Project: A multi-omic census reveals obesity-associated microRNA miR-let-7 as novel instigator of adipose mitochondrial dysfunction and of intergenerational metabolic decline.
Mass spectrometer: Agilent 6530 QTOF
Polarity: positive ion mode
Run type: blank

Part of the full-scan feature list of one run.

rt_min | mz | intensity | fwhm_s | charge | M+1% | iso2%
4.18 | 144.035 | 1.2e3 | 15 | - | - | -
4.18 | 109.945 | 1.2e3 | 9 | - | - | -
4.18 | 404.185 | 1.0e3 | 2 | - | - | -
4.18 | 599.177 | 7.7e2 | 2 | - | - | -
4.18 | 615.145 | 7.6e2 | 2 | - | - | -
4.18 | 123.054 | 7.5e2 | 4 | - | - | -
4.19 | 199.092 | 8.8e2 | 2 | - | - | -
4.19 | 404.247 | 1.3e3 | 2 | - | - | -
4.19 | 694.135 | 9.0e2 | 5 | - | - | -
4.19 | 100.183 | 8.3e2 | 6 | - | - | -
4.20 | 181.084 | 9.5e2 | 3 | - | - | -
4.20 | 248.068 | 2.8e3 | 3 | - | - | -
4.20 | 141.090 | 1.3e3 | 2 | - | - | -
4.21 | 248.072 | 2.2e3 | 3 | - | - | -
4.21 | 89.061 | 1.1e3 | 3 | - | - | -
4.21 | 575.206 | 1.0e3 | 2 | - | - | -
4.21 | 570.252 | 8.2e2 | 3 | - | - | -
4.21 | 364.170 | 8.1e2 | 2 | - | - | -
4.21 | 133.086 | 1.3e3 | 2 | - | - | -
4.22 | 245.099 | 2.6e3 | 4 | - | - | -
4.22 | 225.110 | 2.5e3 | 5 | - | - | -
4.22 | 553.226 | 1.7e3 | 3 | - | - | -
4.22 | 159.968 | 1.2e3 | 8 | - | - | -
4.22 | 173.082 | 9.6e2 | 3 | - | - | -
4.22 | 194.130 | 8.6e2 | 2 | - | - | -
4.23 | 132.006 | 9.2e2 | 4 | - | - | -
4.23 | 404.243 | 7.7e2 | 1 | - | - | -
4.23 | 249.157 | 2.2e3 | 6 | - | - | -
4.23 | 413.261 | 9.4e2 | 9 | - | - | -
4.23 | 223.113 | 8.2e2 | 2 | - | - | -
4.24 | 621.227 | 3.0e3 | 2 | 1 | 30 | -
4.24 | 531.202 | 2.4e3 | 2 | - | - | -
4.24 | 227.174 | 1.2e3 | 7 | - | - | -
4.24 | 199.029 | 1.1e3 | 15 | - | - | -
4.24 | 140.962 | 1.0e3 | 12 | - | - | -
4.24 | 419.311 | 1.0e3 | 9 | - | - | -
4.24 | 525.193 | 9.9e2 | 2 | - | - | -
4.24 | 174.113 | 7.7e2 | 2 | - | - | -
4.24 | 627.237 | 2.1e3 | 2 | - | - | -
4.24 | 124.087 | 9.0e2 | 10 | - | - | -
